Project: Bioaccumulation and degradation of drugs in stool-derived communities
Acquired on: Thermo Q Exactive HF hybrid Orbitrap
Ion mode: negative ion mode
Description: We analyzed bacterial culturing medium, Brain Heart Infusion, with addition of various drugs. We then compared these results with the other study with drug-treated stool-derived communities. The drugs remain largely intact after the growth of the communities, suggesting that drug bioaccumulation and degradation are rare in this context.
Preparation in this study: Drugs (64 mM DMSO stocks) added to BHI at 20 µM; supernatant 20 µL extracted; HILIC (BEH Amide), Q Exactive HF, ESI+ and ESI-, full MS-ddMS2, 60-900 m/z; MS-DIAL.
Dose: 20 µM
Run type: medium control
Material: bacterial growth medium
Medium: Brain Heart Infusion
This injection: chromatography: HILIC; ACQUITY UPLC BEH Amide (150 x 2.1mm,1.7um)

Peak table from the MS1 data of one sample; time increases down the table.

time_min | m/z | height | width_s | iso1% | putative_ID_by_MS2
2.59 | 288.157 | 3.2e6 | 2 | 17 |
2.59 | 147.029 | 2.8e6 | 2 | - |
2.59 | 249.091 | 2.1e6 | 2 | - |
2.59 | 292.140 | 2.0e6 | 3 | 15 |
2.59 | 293.115 | 1.9e6 | 2 | 20 |
2.59 | 251.104 | 1.9e6 | 2 | 23 |
2.60 | 257.078 | 3.4e7 | 2 | 11 | C10H13N2O6-
2.60 | 133.014 | 2.1e7 | 2 | 5 | Malic acid, C4H6O5 [M-H]-
2.60 | 231.932 | 8.7e6 | 2 | - |
2.60 | 186.040 | 3.9e6 | 2 | - | C7H8NO5-
2.60 | 177.040 | 2.4e6 | 2 | 8 |
2.60 | 328.115 | 2.3e6 | 2 | 13 |
2.60 | 344.183 | 2.3e6 | 2 | - |
2.60 | 301.152 | 2.2e6 | 2 | - |
2.60 | 182.996 | 2.0e6 | 2 | - |
2.60 | 175.024 | 1.9e6 | 2 | - |
2.60 | 440.252 | 1.6e6 | 2 | - |
2.60 | 187.941 | 1.6e6 | 2 | - |
2.61 | 342.167 | 2.1e6 | 2 | 13 |
2.61 | 353.157 | 1.7e6 | 2 | 17 |
2.61 | 173.093 | 1.9e7 | 2 | 7 |
2.61 | 135.029 | 1.2e7 | 2 | - |
2.62 | 243.062 | 4.0e7 | 2 | 10 | C9H11N2O6-
2.62 | 185.093 | 2.2e6 | 2 | - | C8H13N2O3-
2.63 | 259.130 | 3.8e7 | 3 | 12 |
2.63 | 215.067 | 2.3e7 | 2 | 9 | C8H11N2O5-
2.63 | 431.142 | 2.8e6 | 2 | - | C16H23N4O10-
2.63 | 475.205 | 1.7e6 | 2 | 20 |
2.65 | 256.094 | 8.5e6 | 3 | 10 |
2.65 | 232.046 | 3.8e6 | 2 | 9 |
2.66 | 217.119 | 2.9e7 | 3 | 10 | C9H17N2O4-
2.66 | 258.146 | 1.3e7 | 2 | 10 |
2.66 | 383.059 | 5.8e6 | 2 | 12 |
2.66 | 330.167 | 4.4e6 | 3 | 16 |
2.66 | 426.236 | 4.4e6 | 3 | 22 |
2.66 | 672.337 | 3.1e6 | 3 | 37 |
2.66 | 397.183 | 2.8e6 | 2 | 21 |
2.66 | 235.076 | 2.3e6 | 2 | 11 |
2.66 | 209.066 | 1.7e6 | 3 | - |
2.66 | 174.077 | 3.9e7 | 2 | 8 | C7H12NO4-
2.66 | 133.013 | 1.5e7 | 6 | - | C4H5O5-
2.66 | 203.103 | 1.1e7 | 2 | 8 |
2.66 | 274.141 | 2.7e6 | 4 | 15 |
2.66 | 130.087 | 2.5e6 | 14 | 8 |
2.66 | 237.088 | 2.0e6 | 3 | - |
2.66 | 438.210 | 1.8e6 | 2 | - |
2.66 | 315.094 | 1.7e6 | 3 | - |
2.67 | 179.056 | 3.7e8 | 3 | 7 |
2.67 | 359.120 | 4.5e7 | 2 | 13 |
2.67 | 213.007 | 4.7e6 | 2 | - | C5H9O7S-
2.67 | 230.114 | 4.4e6 | 2 | 8 | C9H16N3O4-
2.67 | 425.178 | 3.4e6 | 2 | 16 |
2.67 | 161.045 | 2.7e6 | 3 | 5 |
2.67 | 230.067 | 1.8e6 | 2 | - |
2.67 | 360.178 | 1.8e6 | 5 | 21 |
2.67 | 412.220 | 1.8e6 | 3 | 19 |
2.68 | 342.167 | 1.2e7 | 3 | 18 | C15H24N3O6-
2.68 | 290.088 | 9.9e6 | 9 | 10 | C11H16NO8-
2.68 | 277.087 | 4.8e6 | 2 | 11 | C10H17N2O5S-
2.68 | 318.167 | 4.4e6 | 2 | - | C13H24N3O6-
2.68 | 88.040 | 3.7e6 | 3 | - |
2.68 | 91.003 | 3.7e6 | 5 | - |
2.68 | 293.049 | 1.9e6 | 3 | 13 |
2.68 | 301.152 | 4.7e6 | 3 | 16 | C12H21N4O5-
2.68 | 386.121 | 4.1e6 | 2 | 11 | C15H20N3O9-
2.68 | 304.152 | 3.8e6 | 3 | 16 |
2.68 | 424.194 | 2.8e6 | 2 | 18 |
2.68 | 345.104 | 1.7e6 | 2 | - |
2.68 | 504.148 | 1.6e6 | 2 | 22 |
2.69 | 244.130 | 1.7e7 | 3 | 12 |
2.69 | 316.151 | 5.8e6 | 3 | 16 | C13H22N3O6-
2.69 | 242.078 | 5.5e6 | 3 | 13 |
2.69 | 263.071 | 1.7e6 | 2 | - |
2.70 | 165.040 | 1.4e7 | 6 | 6 |
2.70 | 339.033 | 2.6e6 | 3 | 13 |
2.70 | 421.183 | 1.9e6 | 3 | 19 |
2.71 | 267.146 | 3.6e6 | 3 | 13 |
2.71 | 215.103 | 3.4e6 | 2 | 9 |
2.71 | 288.157 | 2.8e6 | 2 | 14 |
2.71 | 484.242 | 1.8e6 | 3 | 24 |
2.71 | 118.050 | 1.0e8 | 2 | 5 | C4H9NO3 [M-H]-
2.71 | 245.114 | 4.7e7 | 2 | 11 | Val-Glu, C10H18N2O5 [M-H]-
2.71 | 138.970 | 1.6e7 | 2 | 3 |
2.71 | 94.980 | 2.7e6 | 2 | - |
2.71 | 304.034 | 2.6e6 | 3 | - |
2.71 | 74.024 | 2.2e6 | 2 | - |
2.71 | 309.109 | 1.6e6 | 2 | 13 |
2.72 | 231.099 | 4.3e7 | 2 | 9 | C9H15N2O5-
2.72 | 112.985 | 8.3e6 | 4 | - |
2.72 | 442.231 | 4.7e6 | 3 | 24 |
2.72 | 232.046 | 2.5e6 | 2 | 7 |
2.72 | 295.094 | 1.8e6 | 2 | - |
2.73 | 203.103 | 1.4e7 | 2 | 8 |
2.73 | 159.077 | 8.1e6 | 2 | 6 |
2.73 | 344.040 | 4.9e6 | 2 | - |
2.73 | 346.162 | 3.7e6 | 6 | 15 | C14H24N3O7-
2.73 | 369.043 | 2.1e6 | 2 | 12 |
2.73 | 388.173 | 3.6e6 | 3 | 15 | C16H26N3O8-
2.73 | 302.136 | 3.3e6 | 4 | 14 |
2.74 | 364.199 | 1.5e7 | 3 | 17 | C17H26N5O4-
2.74 | 374.157 | 1.9e6 | 8 | 18 |
2.75 | 260.125 | 1.2e7 | 2 | 10 |
2.75 | 580.311 | 2.5e6 | 2 | 28 |
2.75 | 413.070 | 1.8e6 | 2 | 16 |
2.76 | 228.099 | 5.5e6 | 3 | 10 | C9H14N3O4-
2.76 | 558.279 | 3.5e6 | 2 | 28 |
2.76 | 243.099 | 3.3e6 | 2 | 11 |
2.76 | 655.259 | 2.8e6 | 3 | 33 |
2.76 | 387.115 | 2.5e6 | 2 | 14 |
2.77 | 332.147 | 5.8e6 | 5 | 14 | C13H22N3O7-
2.77 | 210.992 | 2.2e6 | 2 | - | C5H7O7S-
2.78 | 164.038 | 1.1e7 | 2 | - | Methionine sulfoxide, C5H11NO3S [M-H]-
2.78 | 345.178 | 5.7e6 | 3 | 13 |
2.78 | 91.003 | 3.6e6 | 6 | - |
2.78 | 463.151 | 3.2e6 | 2 | 20 |
2.78 | 265.094 | 5.5e6 | 3 | 12 |
2.78 | 230.115 | 2.2e6 | 3 | 10 |
2.79 | 302.101 | 1.5e7 | 2 | 9 | C9H21NO8P-
2.79 | 346.056 | 3.3e6 | 3 | 13 | 3'-AMP, C10H14N5O7P [M-H]-
2.79 | 242.080 | 2.3e6 | 2 | - | C7H17NO6P-
2.80 | 145.061 | 1.6e7 | 2 | 5 | C5H9N2O3-
2.80 | 245.043 | 2.8e6 | 2 | 7 | C6H14O8P-
2.80 | 286.189 | 2.7e6 | 5 | 11 | C12H24N5O3-
2.80 | 107.053 | 2.1e6 | 2 | - |
2.80 | 504.148 | 1.7e6 | 3 | 21 |
2.80 | 201.088 | 1.7e6 | 2 | - |
2.81 | 104.034 | 6.4e7 | 2 | 3 | C3H6NO3-
2.81 | 189.088 | 1.2e7 | 2 | 7 |
2.81 | 112.985 | 7.8e6 | 9 | - |
2.81 | 258.182 | 7.0e6 | 3 | 13 |
2.81 | 242.115 | 5.3e6 | 2 | 11 |
2.81 | 267.146 | 5.2e6 | 3 | 12 |
2.81 | 256.130 | 5.2e6 | 2 | 14 |
2.81 | 102.055 | 2.6e6 | 2 | - |
2.81 | 475.205 | 2.1e6 | 2 | 21 |
2.81 | 499.253 | 1.7e6 | 2 | 21 |
2.81 | 392.114 | 1.6e6 | 2 | 11 |
2.81 | 292.167 | 1.6e6 | 2 | 18 |
2.81 | 360.142 | 7.2e6 | 2 | - |
2.81 | 196.976 | 2.4e6 | 2 | - |
2.82 | 131.045 | 5.2e7 | 2 | 5 |
2.82 | 323.029 | 7.6e6 | 2 | 10 |
2.82 | 146.077 | 7.2e6 | 2 | 6 |
2.82 | 133.013 | 6.3e6 | 6 | - | C4H5O5-
2.82 | 146.011 | 4.7e6 | 2 | 6 |
2.82 | 113.035 | 4.2e6 | 2 | - |
2.82 | 213.007 | 3.0e6 | 2 | - |
2.82 | 146.040 | 2.5e6 | 2 | - |
2.82 | 114.019 | 2.4e6 | 2 | - |
2.83 | 195.051 | 2.0e7 | 3 | 7 | C6H12O7 [M-H]-
2.83 | 147.048 | 2.0e7 | 2 | 15 |
2.83 | 128.035 | 1.9e7 | 2 | 5 |
2.83 | 102.055 | 1.5e7 | 2 | 4 |
2.83 | 146.079 | 5.7e6 | 2 | 7 |
2.83 | 227.115 | 3.5e6 | 2 | 10 | C9H15N4O3-
2.83 | 146.038 | 2.8e6 | 2 | - |
2.83 | 146.051 | 2.7e6 | 2 | - |
2.83 | 149.064 | 2.5e6 | 2 | - |
2.83 | 146.052 | 2.4e6 | 2 | - |
2.83 | 288.120 | 1.8e6 | 4 | 11 |
2.83 | 618.263 | 1.8e6 | 2 | 39 |
2.83 | 138.984 | 1.7e6 | 2 | - |
2.83 | 245.971 | 1.6e6 | 2 | - |
2.83 | 219.098 | 1.0e7 | 2 | 8 |
2.83 | 146.013 | 6.2e6 | 2 | 5 |
2.83 | 91.003 | 3.7e6 | 4 | - |
2.84 | 217.083 | 1.7e7 | 2 | 9 |
2.84 | 214.048 | 1.7e7 | 2 | 6 | C5H13NO6P-
2.84 | 102.055 | 6.1e6 | 1 | 10 |
2.84 | 228.099 | 2.0e6 | 2 | - | C9H14N3O4-
2.84 | 239.077 | 1.9e6 | 2 | - | C8H15O8-
2.85 | 550.216 | 2.3e6 | 2 | 26 |
2.85 | 395.205 | 1.7e6 | 5 | 20 |
2.86 | 168.981 | 1.8e7 | 2 | 3 |
2.86 | 225.061 | 9.6e6 | 2 | 9 |
2.86 | 359.157 | 9.2e6 | 3 | 14 | C14H23N4O7-
2.86 | 488.162 | 2.9e6 | 2 | 17 |
2.86 | 556.165 | 2.4e6 | 1 | - |
2.86 | 318.131 | 1.6e6 | 3 | 13 |
2.86 | 203.067 | 7.2e6 | 3 | 9 | C7H11N2O5-
2.86 | 175.072 | 6.7e6 | 3 | 7 |
2.86 | 243.018 | 3.7e6 | 2 | - | C6H11O8S-
2.86 | 461.189 | 3.3e6 | 3 | 18 |
2.86 | 210.992 | 2.0e6 | 2 | - |
2.87 | 387.115 | 4.6e7 | 2 | 14 |
2.87 | 517.189 | 3.1e6 | 2 | 21 |
2.87 | 455.102 | 2.9e6 | 2 | 17 |
2.87 | 404.105 | 2.5e6 | 3 | 14 |
2.87 | 589.211 | 1.6e6 | 2 | 23 |
2.88 | 247.094 | 8.9e6 | 3 | 10 |
2.88 | 216.099 | 2.9e6 | 2 | - |
2.88 | 524.248 | 1.8e6 | 2 | 27 |
2.88 | 403.184 | 1.6e6 | 6 | 20 |
2.88 | 444.229 | 2.3e6 | 2 | 21 |
2.88 | 547.200 | 1.6e6 | 2 | - |
2.89 | 205.083 | 8.0e6 | 2 | 7 |
2.89 | 233.078 | 7.0e6 | 2 | 9 | C8H13N2O6-
2.89 | 474.147 | 4.0e6 | 2 | - |
2.89 | 244.167 | 3.9e6 | 4 | 11 |
2.89 | 346.126 | 2.2e6 | 2 | 12 |
2.89 | 272.173 | 1.8e6 | 3 | 11 |
2.90 | 317.147 | 2.7e6 | 2 | 13 |
2.90 | 132.029 | 1.0e8 | 2 | 4 | C4H6NO4-
2.90 | 191.019 | 7.4e7 | 3 | 6 | Citric acid, C6H8O7 [M-H]-
2.90 | 88.039 | 4.6e6 | 2 | 4 |
2.90 | 241.002 | 3.5e6 | 2 | 6 | C6H9O8S-
2.90 | 275.089 | 2.7e6 | 2 | 11 |
2.90 | 111.008 | 2.7e6 | 2 | 5 |
2.90 | 439.086 | 1.6e6 | 2 | 15 |
2.91 | 96.969 | 8.5e7 | 1 | 0 |
2.91 | 230.007 | 3.5e6 | 2 | 4 |
2.92 | 194.946 | 5.7e7 | 2 | - |
2.92 | 176.935 | 2.0e7 | 2 | - |
2.92 | 292.924 | 1.5e7 | 2 | - |
2.92 | 196.894 | 2.8e6 | 2 | - |
2.92 | 390.901 | 1.6e6 | 2 | - |
2.92 | 96.969 | 1.1e8 | 2 | 0 |
2.92 | 78.958 | 9.5e6 | 2 | - |
2.93 | 207.992 | 4.6e6 | 2 | - | C5H6NO6S-
2.95 | 91.003 | 3.5e6 | 5 | - |
2.95 | 133.013 | 3.4e6 | 4 | - | C4H5O5-
2.95 | 474.184 | 2.3e6 | 2 | 19 |
2.95 | 252.039 | 2.2e6 | 2 | - |
2.95 | 362.051 | 1.9e6 | 3 | 12 |
2.95 | 173.104 | 1.0e8 | 2 | 6 | C6H13N4O2-
2.95 | 154.061 | 7.5e7 | 2 | 7 |
2.95 | 219.062 | 1.4e7 | 2 | 8 |
2.95 | 131.082 | 8.5e6 | 2 | 5 |
2.95 | 191.067 | 7.6e6 | 2 | 5 |
2.95 | 271.081 | 6.4e6 | 3 | 6 |
2.95 | 232.094 | 3.9e6 | 2 | 10 |
2.95 | 347.216 | 3.2e6 | 2 | 13 | C12H27N8O4-
2.95 | 309.132 | 2.1e6 | 2 | - |
2.95 | 384.225 | 2.0e6 | 2 | 14 |
2.95 | 445.193 | 1.8e6 | 2 | - |
2.95 | 190.072 | 1.8e6 | 4 | 12 |
2.95 | 308.099 | 1.7e6 | 3 | 14 |
2.95 | 246.073 | 1.6e6 | 2 | - |
2.96 | 145.097 | 2.2e7 | 1 | 11 |
2.96 | 112.985 | 9.1e6 | 8 | - |
2.96 | 255.110 | 4.7e6 | 3 | 10 |
2.96 | 334.126 | 3.4e6 | 3 | 16 |
2.97 | 261.073 | 5.0e6 | 3 | 10 | C9H13N2O7-
2.97 | 218.078 | 2.3e6 | 2 | 7 | C7H12N3O5-
2.97 | 176.056 | 1.6e6 | 7 | 9 | C6H10NO5-
2.97 | 225.099 | 8.2e6 | 2 | 9 | C9H13N4O3-
2.97 | 216.135 | 6.8e6 | 3 | 9 | C9H18N3O3-
2.97 | 488.200 | 4.2e6 | 2 | 23 |
2.97 | 575.233 | 2.0e6 | 2 | 27 |
2.97 | 260.089 | 1.8e6 | 4 | 12 |
2.98 | 283.105 | 1.7e6 | 2 | 15 | C11H15N4O5-
2.99 | 319.126 | 4.3e6 | 3 | 13 | C11H19N4O7-
2.99 | 389.132 | 2.7e6 | 2 | 13 |
2.99 | 258.039 | 2.4e6 | 3 | 8 |
3.00 | 241.094 | 2.1e6 | 3 | 10 | C9H13N4O4-
3.00 | 247.057 | 2.1e6 | 3 | 9 | C8H11N2O7-
3.00 | 246.146 | 3.2e6 | 3 | 11 |
3.02 | 274.141 | 1.9e6 | 2 | 10 | C11H20N3O5-
3.02 | 202.119 | 1.6e6 | 2 | 9 |
3.03 | 375.116 | 3.2e6 | 2 | 14 |
3.03 | 275.125 | 2.7e6 | 2 | 12 |
3.03 | 549.217 | 1.6e6 | 2 | 25 |
3.03 | 331.163 | 1.8e6 | 3 | 14 | C13H23N4O6-
3.04 | 221.060 | 3.7e6 | 2 | 7 |
3.04 | 112.936 | 2.3e6 | 2 | - |
3.04 | 232.130 | 1.8e6 | 3 | 12 |
3.04 | 260.125 | 1.6e6 | 3 | 10 |
3.07 | 112.936 | 6.0e7 | 2 | 0 |
3.07 | 96.959 | 2.5e7 | 1 | 0 |
3.07 | 91.003 | 3.7e6 | 24 | - |
3.08 | 194.927 | 1.2e7 | 2 | - |
3.20 | 112.985 | 7.3e6 | 6 | - |
3.20 | 96.969 | 3.3e6 | 12 | - |
3.23 | 146.938 | 1.7e6 | 7 | - |
3.25 | 191.019 | 2.4e7 | 22 | 7 | Citric acid, C6H8O7 [M-H]-
3.26 | 146.938 | 1.7e6 | 6 | - |
3.29 | 289.937 | 1.8e6 | 17 | 8 |
3.33 | 112.985 | 8.0e6 | 7 | - |
3.33 | 190.928 | 2.5e6 | 36 | - |
3.35 | 91.003 | 3.4e6 | 3 | - |
3.36 | 112.985 | 8.7e6 | 3 | - |
3.36 | 146.938 | 1.6e6 | 5 | 3 |
3.40 | 96.969 | 2.5e6 | 5 | - |
3.41 | 112.985 | 9.5e6 | 3 | - |
3.44 | 91.003 | 3.6e6 | 7 | - |
3.44 | 231.932 | 2.0e6 | 35 | - |
3.50 | 96.969 | 2.3e6 | 11 | - |
3.52 | 112.985 | 9.9e6 | 6 | - |
3.66 | 112.985 | 1.0e7 | 9 | - |
3.66 | 91.003 | 3.5e6 | 4 | - |
3.67 | 96.969 | 1.9e6 | 2 | - |
3.72 | 112.985 | 9.7e6 | 2 | - |
3.74 | 91.003 | 3.4e6 | 4 | - |
